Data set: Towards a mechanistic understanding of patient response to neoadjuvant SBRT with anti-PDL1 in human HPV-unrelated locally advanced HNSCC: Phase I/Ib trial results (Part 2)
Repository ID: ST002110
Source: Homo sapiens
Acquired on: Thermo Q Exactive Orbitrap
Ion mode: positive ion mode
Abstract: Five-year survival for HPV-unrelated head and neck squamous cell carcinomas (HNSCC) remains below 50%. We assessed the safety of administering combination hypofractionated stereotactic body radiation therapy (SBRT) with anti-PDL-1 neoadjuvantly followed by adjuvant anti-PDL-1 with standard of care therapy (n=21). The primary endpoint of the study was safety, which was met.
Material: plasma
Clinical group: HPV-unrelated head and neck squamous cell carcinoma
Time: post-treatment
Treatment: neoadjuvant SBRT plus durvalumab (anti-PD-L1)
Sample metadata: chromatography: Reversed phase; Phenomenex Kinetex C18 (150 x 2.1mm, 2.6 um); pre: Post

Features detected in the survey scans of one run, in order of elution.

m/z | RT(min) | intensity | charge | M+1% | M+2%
614.777 | 2.88 | 2.1e3 | - | - | -
534.316 | 2.88 | 2.1e3 | - | - | -
148.112 | 2.88 | 1.5e3 | - | - | -
285.334 | 2.88 | 1.5e3 | - | - | -
218.978 | 2.89 | 2.5e3 | - | - | -
198.017 | 2.89 | 2.0e3 | - | - | -
408.249 | 2.89 | 1.5e3 | - | - | -
105.953 | 2.90 | 3.7e4 | - | - | -
282.279 | 2.90 | 1.9e4 | - | - | -
516.305 | 2.90 | 1.5e4 | 1 | 23 | -
508.375 | 2.90 | 1.3e4 | - | - | -
702.563 | 2.90 | 9.5e3 | - | - | -
770.603 | 2.90 | 5.1e3 | - | - | -
814.626 | 2.90 | 4.9e3 | - | - | -
176.952 | 2.90 | 4.2e3 | - | - | -
746.604 | 2.90 | 3.9e3 | - | - | -
187.126 | 2.90 | 3.5e3 | - | - | -
771.070 | 2.90 | 3.2e3 | - | - | -
530.357 | 2.90 | 3.2e3 | - | - | -
779.540 | 2.90 | 3.1e3 | - | - | -
224.988 | 2.90 | 3.0e3 | - | - | -
438.297 | 2.90 | 2.4e3 | - | - | -
781.616 | 2.90 | 2.3e3 | - | - | -
774.539 | 2.90 | 1.9e3 | - | - | -
240.232 | 2.90 | 1.8e3 | - | - | -
700.527 | 2.90 | 1.8e3 | - | - | -
858.595 | 2.90 | 1.7e3 | - | - | -
102.066 | 2.90 | 3.2e4 | - | - | -
96.922 | 2.90 | 6.7e3 | - | - | -
107.967 | 2.90 | 4.1e3 | - | - | -
227.010 | 2.90 | 3.5e3 | - | - | -
818.602 | 2.90 | 2.5e3 | - | - | -
182.154 | 2.90 | 2.5e3 | - | - | -
326.378 | 2.90 | 2.4e3 | - | - | -
91.505 | 2.90 | 1.8e3 | - | - | -
148.935 | 2.90 | 1.5e3 | - | - | -
231.251 | 2.90 | 1.4e3 | - | - | -
140.082 | 2.91 | 2.2e4 | - | - | -
221.994 | 2.91 | 1.6e3 | - | - | -
87.100 | 2.92 | 2.2e3 | - | - | -
216.986 | 2.92 | 1.6e3 | - | - | -
185.988 | 2.92 | 1.6e3 | - | - | -
78.031 | 2.92 | 1.2e3 | - | - | -
494.323 | 2.93 | 5.1e4 | 1 | 33 | -
268.263 | 2.93 | 6.6e3 | - | - | -
743.576 | 2.93 | 5.2e3 | - | - | -
766.536 | 2.93 | 4.3e3 | - | - | -
133.033 | 2.93 | 2.9e3 | - | - | -
305.303 | 2.93 | 2.5e3 | - | - | -
865.527 | 2.93 | 2.2e3 | - | - | -
207.017 | 2.94 | 9.5e3 | - | - | -
84.081 | 2.95 | 2.6e5 | 1 | 6 | -
81.045 | 2.95 | 1.8e5 | 1 | 3 | -
140.082 | 2.95 | 1.6e5 | - | - | -
113.071 | 2.95 | 1.3e5 | 1 | 4 | -
100.063 | 2.95 | 5.3e4 | - | - | -
95.060 | 2.95 | 5.0e4 | - | - | -
163.098 | 2.95 | 4.3e4 | - | - | -
85.040 | 2.95 | 4.3e4 | - | - | -
97.076 | 2.95 | 3.6e4 | - | - | -
71.060 | 2.95 | 2.4e4 | - | - | -
80.049 | 2.95 | 1.9e4 | - | - | -
125.071 | 2.95 | 1.7e4 | - | - | -
100.039 | 2.95 | 1.4e4 | - | - | -
152.082 | 2.95 | 1.4e4 | - | - | -
110.071 | 2.95 | 1.4e4 | - | - | -
76.039 | 2.95 | 1.1e4 | - | - | -
96.056 | 2.95 | 8.7e3 | - | - | -
82.065 | 2.95 | 7.2e3 | - | - | -
109.076 | 2.95 | 5.7e3 | - | - | -
152.047 | 2.95 | 3.6e3 | - | - | -
143.981 | 2.95 | 3.6e3 | - | - | -
123.055 | 2.95 | 3.4e3 | - | - | -
114.066 | 2.95 | 3.1e3 | - | - | -
509.379 | 2.95 | 3.1e3 | - | - | -
771.572 | 2.95 | 2.9e3 | - | - | -
751.572 | 2.95 | 2.6e3 | - | - | -
807.067 | 2.95 | 1.9e3 | - | - | -
771.607 | 2.95 | 1.6e3 | - | - | -
116.070 | 2.95 | 1.6e3 | - | - | -
122.071 | 2.96 | 3.6e4 | - | - | -
226.180 | 2.96 | 1.2e4 | - | - | -
723.541 | 2.96 | 5.9e3 | - | - | -
122.924 | 2.96 | 5.2e3 | - | - | -
706.585 | 2.96 | 5.1e3 | - | - | -
540.447 | 2.96 | 4.4e3 | - | - | -
209.154 | 2.96 | 4.0e3 | - | - | -
864.522 | 2.96 | 3.0e3 | - | - | -
130.086 | 2.96 | 2.7e3 | - | - | -
783.515 | 2.96 | 2.6e3 | - | - | -
86.060 | 2.96 | 2.4e3 | - | - | -
229.199 | 2.96 | 2.2e3 | - | - | -
707.541 | 2.96 | 1.8e3 | - | - | -
742.573 | 2.97 | 1.0e4 | - | - | -
767.576 | 2.97 | 8.0e3 | - | - | -
91.006 | 2.97 | 2.5e3 | - | - | -
188.979 | 2.97 | 1.5e3 | - | - | -
214.180 | 2.98 | 2.3e3 | - | - | -
834.653 | 2.98 | 2.1e3 | - | - | -
677.551 | 2.98 | 1.7e3 | - | - | -
140.082 | 2.99 | 7.8e4 | - | - | -
179.093 | 2.99 | 2.8e4 | - | - | -
136.087 | 2.99 | 2.7e4 | - | - | -
148.087 | 2.99 | 9.6e3 | - | - | -
149.082 | 2.99 | 9.4e3 | - | - | -
134.071 | 2.99 | 8.5e3 | - | - | -
165.077 | 2.99 | 7.0e3 | - | - | -
150.103 | 2.99 | 4.5e3 | - | - | -
87.092 | 2.99 | 2.1e3 | - | - | -
774.541 | 2.99 | 1.6e3 | - | - | -
163.133 | 3.00 | 1.1e4 | - | - | -
103.050 | 3.00 | 4.4e3 | - | - | -
745.557 | 3.00 | 3.3e3 | - | - | -
132.102 | 3.00 | 2.3e3 | - | - | -
130.533 | 3.00 | 1.7e3 | - | - | -
98.919 | 3.00 | 1.5e3 | - | - | -
261.131 | 3.00 | 1.3e3 | - | - | -
108.068 | 3.00 | 1.3e3 | - | - | -
217.979 | 3.01 | 9.0e3 | - | - | -
216.981 | 3.01 | 6.9e3 | - | - | -
107.967 | 3.01 | 5.0e3 | - | - | -
116.107 | 3.01 | 4.5e3 | - | - | -
452.394 | 3.01 | 4.0e3 | - | - | -
570.355 | 3.01 | 3.9e3 | - | - | -
163.001 | 3.01 | 3.8e3 | - | - | -
753.053 | 3.01 | 3.7e3 | 1 | 67 | -
760.640 | 3.01 | 3.5e3 | - | - | -
364.342 | 3.01 | 3.5e3 | - | - | -
818.603 | 3.01 | 2.9e3 | - | - | -
106.951 | 3.01 | 2.6e3 | - | - | -
614.777 | 3.01 | 2.2e3 | - | - | -
857.585 | 3.01 | 1.8e3 | - | - | -
254.190 | 3.01 | 1.6e3 | - | - | -
816.586 | 3.01 | 1.5e3 | - | - | -
592.336 | 3.01 | 1.3e3 | - | - | -
524.370 | 3.02 | 1.5e5 | 1 | 28 | -
102.091 | 3.02 | 5.5e4 | - | - | -
105.953 | 3.02 | 3.8e4 | - | - | -
104.107 | 3.02 | 2.3e4 | - | - | -
701.558 | 3.02 | 2.2e4 | - | - | -
766.573 | 3.02 | 1.6e4 | - | - | -
726.560 | 3.02 | 1.5e4 | - | - | -
756.553 | 3.02 | 1.3e4 | 1 | 54 | -
79.990 | 3.02 | 9.4e3 | - | - | -
796.582 | 3.02 | 7.1e3 | - | - | -
792.552 | 3.02 | 6.2e3 | - | - | -
730.538 | 3.02 | 5.1e3 | 1 | 58 | -
792.588 | 3.02 | 4.9e3 | - | - | -
343.286 | 3.02 | 4.6e3 | - | - | -
840.521 | 3.02 | 3.4e3 | - | - | -
781.052 | 3.02 | 3.3e3 | - | - | -
562.326 | 3.02 | 3.2e3 | - | - | -
767.541 | 3.02 | 3.2e3 | - | - | -
133.530 | 3.02 | 2.8e3 | - | - | -
155.154 | 3.02 | 2.8e3 | - | - | -
798.596 | 3.02 | 2.5e3 | - | - | -
108.081 | 3.02 | 2.5e3 | - | - | -
550.628 | 3.02 | 2.2e3 | - | - | -
742.062 | 3.02 | 2.2e3 | - | - | -
116.071 | 3.02 | 2.0e3 | - | - | -
116.082 | 3.02 | 1.9e3 | - | - | -
120.102 | 3.02 | 1.8e3 | - | - | -
162.907 | 3.02 | 1.8e3 | - | - | -
130.050 | 3.02 | 1.7e3 | - | - | -
228.196 | 3.03 | 1.5e4 | - | - | -
547.356 | 3.03 | 1.5e4 | - | - | -
244.190 | 3.03 | 6.9e3 | - | - | -
408.368 | 3.03 | 5.8e3 | - | - | -
788.670 | 3.03 | 5.0e3 | - | - | -
457.349 | 3.03 | 4.3e3 | - | - | -
496.420 | 3.03 | 4.2e3 | - | - | -
788.556 | 3.03 | 3.7e3 | 1 | 61 | -
754.564 | 3.03 | 2.6e3 | - | - | -
824.555 | 3.03 | 2.5e3 | - | - | -
198.185 | 3.03 | 2.3e3 | - | - | -
199.015 | 3.03 | 2.2e3 | - | - | -
184.112 | 3.03 | 2.2e3 | - | - | -
228.232 | 3.03 | 2.0e3 | - | - | -
775.602 | 3.03 | 2.0e3 | - | - | -
231.251 | 3.03 | 2.0e3 | - | - | -
198.017 | 3.03 | 2.0e3 | - | - | -
666.603 | 3.03 | 1.8e3 | - | - | -
636.759 | 3.03 | 1.7e3 | - | - | -
820.619 | 3.03 | 1.7e3 | - | - | -
733.613 | 3.03 | 1.5e3 | - | - | -
779.540 | 3.03 | 1.4e3 | - | - | -
185.988 | 3.03 | 1.3e3 | - | - | -
80.948 | 3.03 | 9.1e4 | - | - | -
121.974 | 3.03 | 4.5e4 | - | - | -
469.388 | 3.03 | 6.9e3 | - | - | -
369.297 | 3.03 | 3.6e3 | - | - | -
123.941 | 3.03 | 3.5e3 | - | - | -
148.935 | 3.03 | 1.7e3 | - | - | -
413.323 | 3.04 | 4.0e3 | - | - | -
112.021 | 3.04 | 2.5e3 | - | - | -
643.587 | 3.04 | 2.5e3 | - | - | -
112.519 | 3.04 | 2.4e3 | - | - | -
820.581 | 3.04 | 2.4e3 | - | - | -
401.264 | 3.04 | 2.4e3 | - | - | -
747.573 | 3.04 | 2.0e3 | - | - | -
818.565 | 3.04 | 1.7e3 | - | - | -
171.943 | 3.05 | 1.6e3 | - | - | -
285.334 | 3.05 | 1.5e3 | - | - | -
99.055 | 3.06 | 1.7e4 | - | - | -
71.060 | 3.06 | 1.0e4 | - | - | -
175.954 | 3.06 | 3.2e3 | - | - | -
548.359 | 3.06 | 3.0e3 | - | - | -
784.076 | 3.06 | 2.5e3 | - | - | -
793.591 | 3.06 | 2.4e3 | - | - | -
790.535 | 3.06 | 1.5e3 | - | - | -
140.082 | 3.07 | 4.7e4 | - | - | -
132.056 | 3.07 | 5.0e3 | - | - | -
868.545 | 3.07 | 1.7e3 | - | - | -
125.000 | 3.07 | 1.3e3 | - | - | -
179.093 | 3.08 | 2.3e4 | - | - | -
161.082 | 3.08 | 1.2e4 | - | - | -
793.556 | 3.08 | 7.2e3 | - | - | -
203.933 | 3.08 | 3.0e3 | - | - | -
258.980 | 3.08 | 2.0e3 | - | - | -
296.295 | 3.08 | 1.4e3 | - | - | -
546.352 | 3.08 | 4.6e4 | - | - | -
105.953 | 3.08 | 4.5e4 | - | - | -
84.057 | 3.08 | 9.7e3 | - | - | -
526.377 | 3.08 | 8.8e3 | - | - | -
550.386 | 3.08 | 5.0e3 | 1 | 49 | -
604.311 | 3.08 | 3.8e3 | - | - | -
179.933 | 3.08 | 3.5e3 | - | - | -
866.538 | 3.08 | 3.2e3 | - | - | -
840.513 | 3.08 | 2.6e3 | - | - | -
572.367 | 3.08 | 1.7e3 | - | - | -
753.557 | 3.09 | 4.1e3 | - | - | -
181.930 | 3.09 | 1.9e3 | - | - | -
226.159 | 3.09 | 1.9e3 | - | - | -
445.367 | 3.09 | 1.8e3 | - | - | -
252.195 | 3.09 | 1.7e3 | - | - | -
188.978 | 3.09 | 1.5e3 | - | - | -
148.112 | 3.10 | 1.5e3 | - | - | -
99.055 | 3.11 | 1.9e4 | - | - | -
125.107 | 3.11 | 1.4e3 | - | - | -
79.990 | 3.12 | 9.6e3 | - | - | -
112.896 | 3.12 | 4.4e3 | - | - | -
106.950 | 3.12 | 3.0e3 | - | - | -
256.263 | 3.12 | 3.0e3 | - | - | -
214.253 | 3.12 | 2.2e3 | - | - | -
272.258 | 3.12 | 2.1e3 | - | - | -
70.048 | 3.12 | 1.4e3 | - | - | -
496.421 | 3.12 | 1.4e3 | - | - | -
140.107 | 3.12 | 1.3e3 | - | - | -
103.955 | 3.13 | 1.1e5 | - | - | -
171.149 | 3.13 | 2.8e4 | - | - | -
122.071 | 3.13 | 2.5e4 | - | - | -
84.057 | 3.13 | 1.2e4 | - | - | -
122.924 | 3.13 | 6.0e3 | - | - | -
135.079 | 3.13 | 5.2e3 | - | - | -
115.087 | 3.13 | 4.1e3 | - | - | -
103.095 | 3.13 | 3.7e3 | - | - | -
225.196 | 3.13 | 3.7e3 | - | - | -
384.347 | 3.13 | 3.5e3 | - | - | -
137.096 | 3.13 | 3.2e3 | - | - | -
395.220 | 3.13 | 3.2e3 | - | - | -
132.102 | 3.13 | 2.7e3 | - | - | -
268.263 | 3.13 | 2.2e3 | - | - | -
172.103 | 3.13 | 2.0e3 | - | - | -
178.159 | 3.13 | 2.0e3 | - | - | -
227.154 | 3.13 | 1.9e3 | - | - | -
98.096 | 3.13 | 1.6e3 | - | - | -
215.125 | 3.13 | 1.3e3 | - | - | -
252.174 | 3.14 | 2.1e3 | - | - | -
764.555 | 3.14 | 1.7e3 | - | - | -
136.087 | 3.14 | 1.9e4 | - | - | -
161.082 | 3.14 | 1.8e4 | - | - | -
124.051 | 3.14 | 1.2e4 | - | - | -
137.082 | 3.14 | 9.8e3 | - | - | -
152.082 | 3.14 | 7.7e3 | - | - | -
135.067 | 3.14 | 7.0e3 | - | - | -
175.098 | 3.14 | 6.6e3 | - | - | -
148.087 | 3.14 | 6.5e3 | - | - | -
120.056 | 3.14 | 6.4e3 | - | - | -
218.103 | 3.14 | 6.0e3 | - | - | -
147.066 | 3.14 | 5.1e3 | - | - | -
160.074 | 3.14 | 4.6e3 | - | - | -
188.093 | 3.14 | 3.7e3 | - | - | -
202.108 | 3.14 | 3.5e3 | - | - | -
133.063 | 3.14 | 2.7e3 | - | - | -
364.357 | 3.15 | 2.1e3 | - | - | -
184.133 | 3.15 | 2.1e3 | - | - | -
558.295 | 3.15 | 1.6e3 | - | - | -
105.953 | 3.16 | 3.8e4 | - | - | -
796.525 | 3.16 | 8.8e3 | - | - | -
798.538 | 3.16 | 3.3e3 | - | - | -
283.263 | 3.16 | 3.1e3 | - | - | -
299.110 | 3.16 | 2.2e3 | - | - | -
167.101 | 3.16 | 1.8e3 | - | - | -
129.958 | 3.16 | 1.3e3 | - | - | -
336.326 | 3.16 | 1.2e3 | - | - | -
380.209 | 3.17 | 4.7e3 | - | - | -
159.077 | 3.17 | 4.6e3 | - | - | -
98.047 | 3.17 | 3.1e3 | - | - | -
153.090 | 3.17 | 2.9e3 | - | - | -
97.063 | 3.17 | 2.5e3 | - | - | -
135.117 | 3.17 | 1.8e3 | - | - | -
90.091 | 3.17 | 1.8e3 | - | - | -
105.953 | 3.19 | 4.1e4 | - | - | -
133.530 | 3.19 | 2.4e3 | - | - | -
285.334 | 3.19 | 1.7e3 | - | - | -
148.987 | 3.19 | 1.6e3 | - | - | -
138.066 | 3.20 | 1.3e4 | - | - | -
108.056 | 3.20 | 7.7e3 | - | - | -
200.093 | 3.20 | 4.2e3 | - | - | -
193.108 | 3.20 | 3.0e3 | - | - | -
150.066 | 3.20 | 2.9e3 | - | - | -
111.055 | 3.20 | 2.4e3 | - | - | -
196.017 | 3.20 | 2.1e3 | - | - | -
141.066 | 3.20 | 1.4e3 | - | - | -
79.990 | 3.20 | 1.0e4 | - | - | -
179.064 | 3.20 | 1.8e3 | - | - | -
81.045 | 3.21 | 1.2e5 | 1 | 5 | -
113.071 | 3.21 | 8.0e4 | - | - | -
140.082 | 3.21 | 6.0e4 | - | - | -
99.055 | 3.21 | 4.0e4 | - | - | -
100.063 | 3.21 | 2.6e4 | - | - | -
85.040 | 3.21 | 2.1e4 | - | - | -
98.071 | 3.21 | 2.0e4 | - | - | -
163.098 | 3.21 | 2.0e4 | 1 | 9 | -
71.060 | 3.21 | 1.5e4 | - | - | -
84.057 | 3.21 | 1.1e4 | - | - | -
110.071 | 3.21 | 8.6e3 | - | - | -
72.044 | 3.21 | 8.0e3 | - | - | -
72.068 | 3.21 | 7.9e3 | - | - | -
152.082 | 3.21 | 7.8e3 | - | - | -
100.039 | 3.21 | 6.2e3 | - | - | -
117.066 | 3.21 | 5.7e3 | - | - | -
68.050 | 3.21 | 4.8e3 | - | - | -
96.056 | 3.21 | 4.6e3 | - | - | -
75.055 | 3.21 | 3.9e3 | - | - | -
107.060 | 3.21 | 3.7e3 | - | - | -
96.068 | 3.21 | 3.6e3 | - | - | -
125.084 | 3.21 | 3.2e3 | - | - | -
126.066 | 3.21 | 2.8e3 | - | - | -
137.025 | 3.21 | 1.8e3 | - | - | -
438.379 | 3.21 | 1.4e3 | - | - | -
97.040 | 3.21 | 1.2e3 | - | - | -
600.280 | 3.22 | 2.6e3 | - | - | -
790.570 | 3.22 | 2.3e3 | - | - | -
520.339 | 3.23 | 7.3e4 | 1 | 29 | 5
105.953 | 3.23 | 4.3e4 | - | - | -
104.107 | 3.23 | 1.8e4 | - | - | -
768.553 | 3.23 | 7.8e3 | - | - | -
148.993 | 3.23 | 4.8e3 | - | - | -
123.941 | 3.23 | 4.3e3 | - | - | -
840.516 | 3.23 | 4.2e3 | - | - | -
795.067 | 3.23 | 3.4e3 | - | - | -
706.538 | 3.23 | 2.5e3 | - | - | -
248.170 | 3.23 | 2.5e3 | - | - | -
550.628 | 3.23 | 2.4e3 | - | - | -
856.582 | 3.23 | 2.3e3 | - | - | -
751.573 | 3.23 | 2.3e3 | - | - | -
224.988 | 3.23 | 2.1e3 | - | - | -
218.978 | 3.23 | 1.8e3 | - | - | -
572.368 | 3.23 | 1.5e3 | - | - | -
862.509 | 3.23 | 1.3e3 | - | - | -
543.324 | 3.24 | 7.4e3 | - | - | -
154.097 | 3.24 | 4.5e3 | - | - | -
753.053 | 3.24 | 3.6e3 | 2 | 94 | -
252.174 | 3.24 | 3.0e3 | - | - | -
838.630 | 3.24 | 2.1e3 | - | - | -
516.306 | 3.24 | 1.9e3 | - | - | -
731.541 | 3.24 | 1.7e3 | - | - | -
864.523 | 3.25 | 2.6e3 | - | - | -
604.311 | 3.25 | 2.5e3 | - | - | -
779.540 | 3.25 | 1.9e3 | - | - | -
745.592 | 3.25 | 1.2e3 | - | - | -
797.527 | 3.25 | 4.5e3 | - | - | -
343.285 | 3.25 | 2.4e3 | - | - | -
815.692 | 3.25 | 2.1e3 | - | - | -
741.528 | 3.25 | 1.9e3 | - | - | -
199.015 | 3.25 | 1.5e3 | - | - | -
542.321 | 3.26 | 2.3e4 | - | - | -
184.073 | 3.26 | 6.0e3 | - | - | -
130.533 | 3.26 | 3.7e3 | - | - | -
205.017 | 3.26 | 3.6e3 | - | - | -
794.060 | 3.26 | 3.1e3 | - | - | -
771.068 | 3.26 | 2.9e3 | - | - | -
760.640 | 3.26 | 2.4e3 | - | - | -
774.598 | 3.26 | 2.4e3 | - | - | -
842.522 | 3.26 | 2.3e3 | - | - | -
629.195 | 3.26 | 1.9e3 | - | - | -
341.266 | 3.26 | 1.5e3 | - | - | -
99.055 | 3.27 | 2.4e4 | - | - | -
154.990 | 3.27 | 7.3e3 | - | - | -
769.558 | 3.27 | 5.7e3 | - | - | -
822.540 | 3.27 | 2.9e3 | 1 | 82 | -
224.011 | 3.27 | 2.5e3 | - | - | -
824.553 | 3.27 | 2.0e3 | - | - | -
198.185 | 3.27 | 1.4e3 | - | - | -
753.588 | 3.28 | 3.5e3 | - | - | -
807.634 | 3.28 | 3.1e3 | - | - | -
109.022 | 3.28 | 3.0e3 | - | - | -
770.602 | 3.28 | 3.0e3 | - | - | -
132.035 | 3.28 | 2.9e3 | - | - | -
